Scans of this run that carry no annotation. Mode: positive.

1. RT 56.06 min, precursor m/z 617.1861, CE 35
{"peaks": [[315.1120, 5], [557.0873, 4], [569.4476, 10], [571.3408, 4], [573.2416, 13], [581.1705, 21], [589.2356, 3], [589.9307, 4], [599.2054, 100]]}

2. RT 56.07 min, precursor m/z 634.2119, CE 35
{"peaks": [[270.3311, 7], [289.0559, 5], [291.1530, 14], [309.2581, 4], [314.3688, 4], [315.2026, 18], [316.2580, 5], [331.1118, 20], [332.1842, 6], [358.3759, 4], [395.1749, 4], [435.1526, 3], [452.3954, 21], [453.0656, 100], [504.0434, 7], [505.4462, 5], [589.2162, 7], [590.2733, 3], [598.9587, 5], [605.9083, 5], [615.4500, 42], [616.4684, 99]]}

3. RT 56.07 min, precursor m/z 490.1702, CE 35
{"peaks": [[147.0159, 47], [147.9314, 34], [227.2434, 9], [271.0922, 53], [272.1231, 32], [273.1616, 58], [309.0134, 63], [309.9096, 100], [329.2729, 10], [341.1776, 12], [341.8248, 17], [343.0519, 18], [344.3947, 38], [356.9318, 9], [358.3446, 8], [373.2469, 8], [386.6931, 25], [403.2085, 13], [451.3170, 6], [455.3007, 9], [473.0973, 69], [474.1418, 39]]}

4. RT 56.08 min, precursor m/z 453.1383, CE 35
{"peaks": [[146.9692, 100], [165.0331, 7], [191.1674, 3], [231.0386, 4], [291.1043, 62], [309.0112, 16], [351.0190, 6], [416.9842, 4], [418.3835, 3], [434.8071, 24], [435.4626, 10]]}

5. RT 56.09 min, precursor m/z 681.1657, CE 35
{"peaks": [[286.0760, 9], [301.0843, 100], [462.9801, 5], [505.1567, 5], [549.0659, 52], [595.1487, 7]]}

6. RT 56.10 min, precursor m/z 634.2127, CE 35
{"peaks": [[269.1293, 4], [272.3111, 4], [291.1202, 13], [303.1932, 4], [313.0430, 5], [314.1153, 5], [315.1357, 14], [316.2192, 16], [317.1348, 3], [331.1964, 7], [332.2106, 4], [452.8126, 72], [465.2450, 4], [484.2984, 4], [560.2177, 7], [567.6121, 6], [572.5960, 3], [597.9226, 5], [611.6739, 3], [615.4544, 31], [616.3730, 100], [617.3013, 4]]}

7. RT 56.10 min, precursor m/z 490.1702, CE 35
{"peaks": [[146.9268, 63], [148.0439, 31], [206.1328, 4], [266.0851, 4], [271.1724, 35], [272.1045, 29], [273.0775, 24], [308.9037, 54], [309.9500, 100], [327.2530, 3], [342.3793, 8], [343.2635, 14], [344.2983, 18], [395.3144, 3], [405.2945, 6], [427.3542, 3], [434.9900, 4], [455.2740, 8], [473.3609, 49], [474.2928, 35], [475.9542, 3], [482.3104, 6]]}

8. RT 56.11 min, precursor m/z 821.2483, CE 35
{"peaks": [[271.0373, 81], [433.1409, 9], [519.0863, 100], [573.2143, 8]]}

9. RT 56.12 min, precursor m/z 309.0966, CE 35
{"peaks": [[97.0795, 3], [126.9880, 4], [147.0234, 100], [165.0260, 11], [203.0999, 4], [213.0504, 6], [251.0895, 4], [291.1839, 48]]}

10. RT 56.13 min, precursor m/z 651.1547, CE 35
{"peaks": [[271.0754, 100], [432.9945, 4], [475.2208, 3], [519.0745, 58], [565.0641, 5]]}

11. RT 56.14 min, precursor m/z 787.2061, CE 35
{"peaks": [[287.0157, 100]]}

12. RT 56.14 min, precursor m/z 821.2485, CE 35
{"peaks": [[271.0317, 88], [433.0472, 10], [475.1662, 4], [519.1614, 100], [573.3165, 7], [803.0489, 4]]}

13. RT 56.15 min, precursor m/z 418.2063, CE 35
{"peaks": [[126.9068, 14], [135.0605, 92], [144.9073, 23], [159.1635, 4], [183.0019, 14], [213.0057, 11], [230.9686, 100], [248.1784, 17], [249.0299, 77], [256.1072, 11], [284.0797, 71], [304.3484, 4], [315.3629, 8], [348.0981, 4], [350.3479, 5], [365.4513, 10], [373.1790, 41], [374.3306, 4], [382.8137, 7], [390.1420, 22], [400.0313, 73], [401.2131, 13]]}

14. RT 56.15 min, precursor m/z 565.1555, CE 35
{"peaks": [[271.1761, 100], [433.0227, 45]]}

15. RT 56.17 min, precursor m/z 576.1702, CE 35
{"peaks": [[395.0501, 100], [557.6788, 12], [558.5558, 35]]}

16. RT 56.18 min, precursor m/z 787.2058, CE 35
{"peaks": [[287.0249, 100]]}

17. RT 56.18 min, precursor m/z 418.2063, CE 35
{"peaks": [[126.9300, 33], [135.0815, 96], [145.0096, 18], [151.9045, 12], [212.8979, 10], [230.9843, 99], [239.2454, 5], [242.2343, 6], [243.0966, 5], [248.8415, 100], [256.1194, 7], [265.9751, 5], [271.1859, 5], [284.1222, 73], [340.2499, 5], [355.1989, 8], [365.1958, 13], [373.2697, 25], [382.7370, 6], [399.3743, 11], [400.3120, 36], [401.3648, 6]]}

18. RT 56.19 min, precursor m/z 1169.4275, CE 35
{"peaks": [[433.0732, 7], [501.2692, 6], [519.1352, 100], [561.0873, 4], [655.3969, 11], [673.2011, 14], [731.1250, 3], [767.0356, 14], [884.9873, 4], [903.3058, 32], [921.1556, 89], [1007.1091, 5], [1107.1747, 8], [1125.0269, 3], [1151.2444, 22]]}

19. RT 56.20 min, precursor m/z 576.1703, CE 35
{"peaks": [[394.9943, 100], [557.1323, 3], [557.7546, 7], [558.5013, 41]]}

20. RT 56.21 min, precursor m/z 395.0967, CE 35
{"peaks": [[118.9544, 4], [147.0123, 100], [165.0471, 5], [231.0310, 5], [291.1511, 12], [377.0358, 14]]}

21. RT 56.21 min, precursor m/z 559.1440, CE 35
{"peaks": [[176.9915, 13], [245.1093, 17], [293.1166, 23], [295.2246, 12], [304.2518, 22], [309.0523, 17], [339.0878, 19], [349.1608, 16], [397.0906, 26], [397.8915, 12], [427.2651, 23], [439.8836, 25], [478.2043, 20], [485.1267, 12], [503.2307, 31], [513.2051, 13], [514.7811, 19], [515.5273, 88], [516.3665, 23], [541.1279, 55], [542.3082, 100], [543.2451, 83]]}

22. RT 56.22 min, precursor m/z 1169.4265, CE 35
{"peaks": [[379.2072, 9], [433.0037, 12], [519.1006, 100], [520.0838, 64], [567.8136, 9], [655.0794, 12], [673.9124, 32], [674.6323, 13], [697.4028, 9], [730.8427, 6], [732.2633, 9], [842.2347, 9], [903.6366, 18], [904.3508, 19], [921.6628, 30], [922.4155, 79], [1107.7269, 12], [1108.6042, 9], [1133.8439, 10], [1134.5007, 6], [1152.1633, 11], [1152.8234, 13]]}

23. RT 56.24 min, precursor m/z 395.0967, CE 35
{"peaks": [[118.9103, 3], [127.0027, 3], [146.9454, 100], [231.1246, 6], [291.0721, 12], [377.1297, 13]]}

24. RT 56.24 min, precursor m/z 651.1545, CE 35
{"peaks": [[271.0990, 100], [272.0329, 83], [433.0538, 3], [434.0916, 5], [476.1487, 5], [519.1163, 33], [520.1022, 82], [566.0814, 8]]}

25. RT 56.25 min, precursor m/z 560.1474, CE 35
{"peaks": [[219.0993, 15], [271.1515, 16], [293.0986, 29], [311.1167, 29], [346.0515, 13], [366.3089, 15], [369.2480, 15], [380.1307, 15], [395.3672, 20], [397.2396, 14], [398.2941, 15], [401.2510, 22], [454.9348, 13], [474.4246, 15], [503.3634, 22], [506.4464, 15], [515.3091, 21], [516.5157, 26], [525.0817, 19], [541.2073, 38], [542.2301, 70], [543.1415, 100]]}

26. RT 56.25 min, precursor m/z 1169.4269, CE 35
{"peaks": [[349.3149, 12], [386.2734, 6], [433.2449, 9], [501.2467, 6], [519.1038, 88], [520.1652, 65], [568.2554, 6], [591.4521, 5], [615.0962, 5], [656.2637, 13], [674.1374, 37], [730.7839, 5], [767.1161, 17], [903.1638, 9], [904.4360, 19], [921.2119, 40], [922.1863, 100], [928.6569, 5], [1029.3810, 9], [1108.0601, 5], [1134.0571, 7], [1152.2346, 28]]}

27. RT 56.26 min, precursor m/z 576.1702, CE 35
{"peaks": [[271.1837, 5], [301.2674, 3], [322.9648, 7], [341.6516, 4], [355.2321, 4], [369.3639, 3], [395.1683, 51], [396.1294, 83], [414.2137, 4], [428.2245, 6], [494.4421, 6], [495.4962, 16], [499.2380, 8], [514.3076, 5], [530.6756, 4], [531.3266, 5], [532.6515, 6], [533.4340, 13], [541.1718, 18], [542.2570, 8], [558.4417, 24], [559.4747, 100]]}

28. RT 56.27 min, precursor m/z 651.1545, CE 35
{"peaks": [[271.0318, 100], [272.0598, 73], [433.0880, 4], [434.1761, 4], [476.2020, 4], [519.1475, 39], [520.0848, 68], [565.0215, 3], [566.0798, 8]]}

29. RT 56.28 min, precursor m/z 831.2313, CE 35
{"peaks": [[271.1119, 100], [301.1130, 5], [313.0802, 4], [367.1701, 3], [433.0485, 8], [475.1122, 4], [519.1721, 86], [547.2390, 4], [565.1348, 6], [583.1550, 13], [745.1038, 5], [795.1993, 4], [813.1599, 19]]}

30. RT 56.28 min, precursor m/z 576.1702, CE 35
{"peaks": [[190.9134, 6], [235.1591, 6], [311.3742, 7], [323.0922, 4], [339.2158, 4], [340.9532, 4], [370.4172, 7], [395.1180, 34], [396.0542, 97], [435.1901, 5], [455.5197, 10], [485.8400, 8], [503.2016, 7], [530.4832, 5], [531.2986, 7], [532.1870, 9], [533.2582, 14], [541.1386, 24], [542.1552, 5], [544.7267, 4], [558.2856, 27], [559.3813, 100]]}

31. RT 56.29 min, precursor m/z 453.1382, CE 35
{"peaks": [[146.9651, 100], [164.8156, 12], [186.9018, 4], [213.1302, 4], [230.9823, 4], [255.0945, 7], [271.1495, 4], [272.9101, 6], [289.1200, 5], [291.1104, 61], [308.9543, 9], [351.1237, 11], [393.1433, 3], [417.1104, 6], [434.4898, 5], [435.2141, 30]]}

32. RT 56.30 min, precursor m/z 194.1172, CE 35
{"peaks": [[59.8926, 7], [135.0649, 100], [152.0002, 34]]}

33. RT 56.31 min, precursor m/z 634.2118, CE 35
{"peaks": [[196.2163, 13], [255.0633, 93], [271.1342, 90], [301.0917, 15], [314.0823, 13], [317.3286, 10], [331.3046, 9], [332.0761, 25], [333.2471, 26], [453.7832, 39], [457.1104, 12], [492.8201, 9], [502.9830, 60], [545.3293, 11], [553.7353, 10], [567.7532, 8], [591.0854, 27], [603.4117, 9], [607.1462, 12], [616.7293, 11], [617.3378, 100], [625.6583, 12]]}

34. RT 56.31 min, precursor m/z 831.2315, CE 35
{"peaks": [[271.1435, 100], [301.0917, 4], [313.1814, 4], [433.1737, 5], [519.0900, 75], [547.1324, 5], [565.1724, 7], [583.3061, 11], [745.1119, 4], [795.1357, 4], [813.1077, 16]]}

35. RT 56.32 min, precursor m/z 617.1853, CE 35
{"peaks": [[246.0840, 5], [300.9865, 5], [312.3427, 10], [327.2455, 5], [335.9008, 5], [397.1044, 5], [437.0806, 10], [439.3898, 6], [465.4357, 8], [471.3639, 5], [484.8261, 12], [486.4554, 5], [516.5708, 4], [558.2628, 9], [572.0173, 6], [573.1841, 7], [574.3362, 14], [582.4069, 11], [585.9158, 11], [588.4465, 11], [600.1802, 100], [601.3065, 19]]}

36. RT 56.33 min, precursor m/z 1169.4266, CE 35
{"peaks": [[367.4135, 8], [380.2445, 8], [474.8121, 8], [503.4889, 10], [519.2961, 39], [520.2142, 57], [521.2573, 63], [549.3043, 8], [556.4490, 17], [655.1970, 14], [656.3074, 20], [717.2987, 8], [765.2280, 15], [767.9500, 8], [842.6108, 9], [905.3800, 10], [922.7373, 16], [923.3613, 70], [1019.3037, 10], [1109.5248, 18], [1135.0474, 16], [1153.2566, 100]]}

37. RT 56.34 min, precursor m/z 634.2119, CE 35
{"peaks": [[231.2443, 6], [255.0616, 70], [269.0314, 5], [271.0650, 37], [313.2804, 7], [314.3702, 7], [315.1804, 17], [316.1264, 10], [331.2989, 6], [332.3295, 9], [333.1713, 10], [413.2812, 6], [423.2390, 10], [444.0143, 9], [450.8405, 6], [503.0512, 51], [545.3522, 7], [549.1927, 15], [573.3685, 12], [591.4336, 12], [599.3236, 6], [617.3423, 100]]}

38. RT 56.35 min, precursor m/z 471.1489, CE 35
{"peaks": [[260.1884, 4], [277.2812, 7], [294.0526, 3], [299.1139, 9], [309.2726, 11], [337.3574, 32], [339.2615, 9], [351.0504, 17], [384.4478, 4], [397.1251, 4], [425.1880, 8], [426.4318, 4], [427.2600, 8], [438.3828, 7], [453.0772, 100], [453.9295, 5]]}

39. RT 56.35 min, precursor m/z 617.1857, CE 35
{"peaks": [[282.1315, 7], [302.1781, 12], [316.1757, 6], [353.4268, 10], [411.3612, 6], [424.2907, 7], [436.4704, 7], [437.3906, 8], [455.9202, 5], [459.3124, 5], [487.3738, 7], [502.3557, 9], [525.6131, 5], [538.5699, 10], [551.9352, 15], [569.3899, 8], [572.1048, 9], [574.0070, 38], [582.6207, 11], [585.9091, 7], [595.6714, 11], [600.1716, 100]]}

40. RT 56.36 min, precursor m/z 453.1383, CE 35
{"peaks": [[146.9939, 100], [147.9595, 65], [164.8736, 5], [165.9673, 6], [186.8417, 3], [232.0449, 6], [256.2001, 4], [270.9206, 6], [272.0334, 7], [289.1079, 4], [291.1459, 34], [292.0422, 69], [309.1593, 8], [310.0195, 18], [351.2958, 4], [352.1142, 15], [418.1952, 8], [436.2258, 28]]}

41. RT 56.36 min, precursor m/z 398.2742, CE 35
{"peaks": [[129.1255, 22], [130.9790, 4], [133.1332, 4], [147.0303, 100], [173.0120, 18], [177.1035, 3], [190.9264, 20], [216.7878, 5], [260.1559, 4], [265.2446, 4], [323.1518, 4], [339.2006, 3], [354.1448, 4], [380.3138, 28], [381.1707, 66]]}

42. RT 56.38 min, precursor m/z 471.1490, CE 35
{"peaks": [[183.0308, 4], [270.7980, 14], [288.9099, 14], [291.1056, 4], [323.0623, 4], [337.1680, 16], [341.7316, 4], [397.2679, 5], [413.2233, 4], [434.8700, 7], [435.5317, 4], [453.2227, 100], [454.0963, 5]]}

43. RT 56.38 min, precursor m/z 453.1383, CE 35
{"peaks": [[146.9727, 100], [147.9828, 47], [164.9904, 6], [166.1080, 4], [255.0228, 4], [256.0821, 5], [271.0107, 6], [272.1443, 4], [288.9561, 4], [290.1515, 4], [291.0984, 44], [292.0913, 54], [308.9881, 9], [310.1282, 12], [350.9987, 8], [352.1613, 11], [417.2117, 4], [418.0397, 7], [435.0840, 7], [436.1001, 20]]}

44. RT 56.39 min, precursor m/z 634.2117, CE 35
{"peaks": [[270.9599, 5], [272.0362, 4], [453.0003, 6], [454.5497, 10], [463.1254, 3], [472.0744, 30], [503.8990, 5], [545.0725, 11], [554.2023, 100], [592.2949, 3], [595.0854, 3], [604.2682, 3], [605.1375, 7], [618.3932, 10]]}

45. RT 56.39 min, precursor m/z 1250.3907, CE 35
{"peaks": [[732.5724, 100], [1118.6106, 60], [1190.4893, 69], [1202.2744, 99]]}

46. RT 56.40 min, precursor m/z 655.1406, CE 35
{"peaks": [[272.0914, 4], [491.1534, 100], [509.1486, 6], [522.1964, 5], [553.1437, 7], [593.1703, 6], [595.1209, 3], [636.4164, 3], [637.1750, 3]]}

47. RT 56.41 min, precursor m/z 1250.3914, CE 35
{"peaks": [[750.3466, 77], [999.5579, 31], [1088.4264, 100], [1213.9607, 50]]}

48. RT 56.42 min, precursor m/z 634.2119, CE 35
{"peaks": [[291.1922, 5], [390.1132, 6], [453.1921, 10], [454.1253, 7], [455.0445, 4], [463.0323, 13], [472.1845, 35], [491.0422, 5], [522.9942, 6], [545.0666, 11], [553.1143, 7], [554.0461, 100], [617.6873, 4], [618.5309, 4]]}

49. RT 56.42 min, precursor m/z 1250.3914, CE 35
{"peaks": [[509.9270, 92], [926.5776, 26], [927.2660, 59], [1070.7920, 100], [1087.3486, 52], [1182.4304, 29], [1203.4358, 31], [1206.5167, 41], [1221.0715, 44]]}

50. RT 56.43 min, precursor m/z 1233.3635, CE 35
{"peaks": [[589.2006, 38], [1071.3350, 100], [1100.2767, 19], [1203.8801, 34]]}

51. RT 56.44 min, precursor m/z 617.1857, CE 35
{"peaks": [[200.9497, 5], [286.0046, 4], [361.3401, 12], [369.3618, 11], [377.2260, 5], [395.4694, 5], [434.4253, 8], [448.2205, 6], [454.2908, 8], [457.3958, 4], [491.2914, 7], [494.3651, 4], [557.2982, 16], [576.1742, 4], [583.3616, 18], [591.4222, 22], [601.2210, 100], [602.0610, 7]]}

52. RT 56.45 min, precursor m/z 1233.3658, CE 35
{"peaks": [[705.2379, 53], [764.3635, 100], [835.2105, 40], [1135.0715, 63], [1189.6785, 22]]}

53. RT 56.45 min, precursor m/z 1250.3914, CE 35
{"peaks": [[555.5692, 25], [750.5397, 36], [754.5922, 86], [927.4757, 57], [1024.0853, 89], [1075.2700, 27], [1232.2566, 100], [1233.3022, 91], [1234.7114, 27]]}

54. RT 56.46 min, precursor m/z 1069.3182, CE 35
{"peaks": [[468.2545, 100], [925.4811, 51]]}

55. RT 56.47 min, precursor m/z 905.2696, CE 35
{"peaks": [[255.0224, 8], [270.9553, 11], [288.8441, 9], [291.1170, 20], [309.0551, 5], [375.3795, 6], [381.3829, 5], [435.0281, 29], [452.5516, 16], [453.1899, 100], [519.2839, 5], [581.1303, 6], [598.9162, 13], [639.1367, 9], [648.3062, 4], [723.1227, 13], [741.2224, 15], [760.9905, 9], [802.7736, 4], [869.0618, 8], [887.1406, 20], [889.9714, 4]]}

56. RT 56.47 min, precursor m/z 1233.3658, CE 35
{"peaks": [[883.4255, 96], [1072.3333, 33], [1174.7749, 100], [1216.1351, 66]]}

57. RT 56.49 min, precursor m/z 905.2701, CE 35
{"peaks": [[270.9966, 6], [272.9214, 5], [290.8989, 4], [309.1342, 7], [383.1626, 3], [398.8589, 7], [417.2172, 3], [435.3389, 6], [453.1021, 100], [525.1995, 4], [599.2766, 7], [723.2287, 5], [741.0704, 6], [760.6900, 3], [851.1182, 5], [887.2545, 19]]}

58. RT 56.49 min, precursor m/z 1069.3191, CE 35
{"peaks": [[541.4607, 100], [861.2399, 71], [992.8572, 75]]}

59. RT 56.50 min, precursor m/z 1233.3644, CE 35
{"peaks": [[520.6305, 35], [838.9879, 100], [1031.4280, 40], [1216.5002, 45]]}

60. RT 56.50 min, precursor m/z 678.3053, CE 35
{"peaks": [[221.0129, 8], [327.1077, 5], [329.2201, 4], [353.1907, 3], [367.0832, 13], [385.1179, 11], [403.2007, 3], [456.1856, 3], [496.1201, 5], [513.2427, 8], [531.1752, 74], [549.1509, 100], [585.2791, 13], [603.2885, 28], [642.3118, 13], [660.1696, 56]]}

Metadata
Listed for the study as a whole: Petroselinum crispum, blank sample
MS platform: LTQ-FT (Thermo Fisher Scientific)
Run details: organism: Petroselinum crispum; treatment: greenhouse grown; cultivar: Paramount
Data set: LC-MS analysis of parsley
